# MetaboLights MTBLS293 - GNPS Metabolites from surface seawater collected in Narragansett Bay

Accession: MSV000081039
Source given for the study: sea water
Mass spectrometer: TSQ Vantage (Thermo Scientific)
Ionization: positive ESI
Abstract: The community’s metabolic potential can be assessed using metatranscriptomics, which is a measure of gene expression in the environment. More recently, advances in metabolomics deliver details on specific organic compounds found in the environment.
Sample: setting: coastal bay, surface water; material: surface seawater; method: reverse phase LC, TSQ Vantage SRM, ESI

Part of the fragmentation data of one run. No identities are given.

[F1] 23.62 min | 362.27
344.241(100)
345.160(70)
199.912(55)
280.187(46)
317.169(34)
320.721(34)
339.216(27)
169.096(21)
199.153(20)
168.005(20)

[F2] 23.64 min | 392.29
148.894(100)
149.994(60)
279.921(38)
278.993(18)
167.038(17)
363.313(10)
374.211(8)
167.985(8)
305.973(6)
347.105(5)

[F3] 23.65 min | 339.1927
171.000(100)
320.265(88)
271.751(84)
312.251(82)
298.047(80)
303.326(71)
257.178(70)
233.182(68)
292.909(67)
236.960(64)

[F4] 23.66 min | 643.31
625.008(100)
611.575(58)
527.399(56)
538.010(51)
507.573(50)
560.991(44)
575.486(38)
607.406(30)
419.244(24)
496.543(22)

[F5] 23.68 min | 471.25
429.933(100)
217.831(73)
453.172(56)
359.236(20)
447.028(19)
425.268(18)
238.960(10)
384.226(10)
411.222(9)
415.306(9)

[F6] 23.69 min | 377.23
307.238(100)
359.285(85)
253.064(74)
319.177(37)
235.073(34)
317.264(28)
335.141(27)
330.982(22)
289.269(14)
254.169(13)

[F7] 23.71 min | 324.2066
269.152(100)
268.074(17)
307.138(8)
213.015(4)
212.072(4)

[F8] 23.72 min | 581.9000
544.079(100)
259.063(94)
546.237(85)
521.836(78)
563.348(66)
391.258(63)
470.427(62)
452.652(53)
354.294(53)
498.552(51)

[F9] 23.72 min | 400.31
143.104(100)
341.049(23)
382.381(16)
317.155(15)
383.182(13)
320.260(11)
355.070(10)
285.306(7)
294.985(7)
354.200(7)

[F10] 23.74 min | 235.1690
180.049(100)
179.110(34)

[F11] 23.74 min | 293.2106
120.955(100)
177.070(12)
181.137(11)
213.012(10)
275.194(5)
220.177(4)
278.013(4)

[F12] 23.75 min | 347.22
264.114(100)
329.256(79)
287.251(59)
328.732(42)
199.138(37)
279.035(24)
117.873(23)
255.179(22)
200.226(21)
168.029(19)

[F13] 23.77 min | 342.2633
324.293(100)
293.138(41)
286.127(30)
255.211(22)
325.865(18)
229.158(16)
283.912(13)
311.264(13)
309.903(11)
315.263(11)

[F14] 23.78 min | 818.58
799.668(100)
728.909(68)
809.752(64)
260.710(43)
569.396(43)
789.863(32)
319.116(29)
523.869(22)
306.789(21)
801.139(19)

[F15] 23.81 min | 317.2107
299.251(100)
281.164(17)
187.180(15)
203.031(12)
271.157(9)
231.161(8)
253.126(8)
215.134(7)
263.139(7)
239.159(6)

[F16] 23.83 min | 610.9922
318.930(100)
316.829(17)
317.945(11)
581.653(4)
552.288(4)
360.191(4)
579.721(4)
555.089(3)
575.450(3)

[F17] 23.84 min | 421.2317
321.111(100)
322.151(32)
146.898(20)
202.919(9)
220.973(8)

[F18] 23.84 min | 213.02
170.077(100)
195.141(17)
171.009(16)
118.979(10)
194.072(6)
166.904(6)
185.046(4)
157.161(3)

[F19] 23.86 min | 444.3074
399.196(100)
427.144(17)
267.043(15)
426.191(13)
398.474(8)
402.170(4)

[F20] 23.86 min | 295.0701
217.020(100)
217.981(78)
219.034(13)
277.173(6)

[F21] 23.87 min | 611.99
317.052(100)
318.063(34)
551.371(30)
491.180(16)
552.404(13)
583.258(12)
318.894(12)
582.455(9)
593.232(6)
355.217(5)

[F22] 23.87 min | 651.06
357.005(100)
615.323(20)
524.901(20)
507.479(16)
537.134(12)
465.316(12)
632.455(12)
397.798(12)
504.214(12)
381.238(11)

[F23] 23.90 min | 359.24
341.060(100)
318.011(62)
251.115(42)
303.223(34)
315.259(31)
314.125(30)
278.131(21)
299.212(21)
327.267(13)
164.082(13)

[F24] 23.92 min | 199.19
181.046(100)
97.939(24)
167.038(22)
97.035(20)
83.038(18)
163.181(17)
94.986(15)
83.944(14)
156.900(14)
143.051(13)

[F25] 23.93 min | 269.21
251.038(100)
155.034(35)
212.084(6)
161.100(5)
254.164(5)
217.210(5)
233.099(5)
135.110(5)
237.118(4)
178.997(4)

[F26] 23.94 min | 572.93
318.880(100)
316.962(40)
317.893(19)
411.207(10)
554.306(8)
449.224(7)
527.335(6)
307.308(5)
536.218(5)
504.488(4)

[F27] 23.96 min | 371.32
259.058(100)
128.956(50)
241.039(33)
353.055(29)
147.060(25)
354.244(13)
326.221(11)
302.988(10)
312.101(8)
193.047(5)

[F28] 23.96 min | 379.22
361.211(100)
337.710(56)
315.131(54)
362.194(50)
346.249(38)
126.921(34)
294.836(31)
278.170(27)
308.120(21)
321.780(21)

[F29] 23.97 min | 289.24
271.192(100)
253.084(68)
221.195(56)
233.151(50)
272.284(50)
229.081(37)
248.080(36)
245.994(31)
218.144(30)
197.147(28)

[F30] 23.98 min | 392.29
148.916(100)
149.855(41)
279.886(35)
278.869(29)
168.091(24)
166.905(24)
368.749(9)
343.325(7)
375.213(6)
364.193(5)
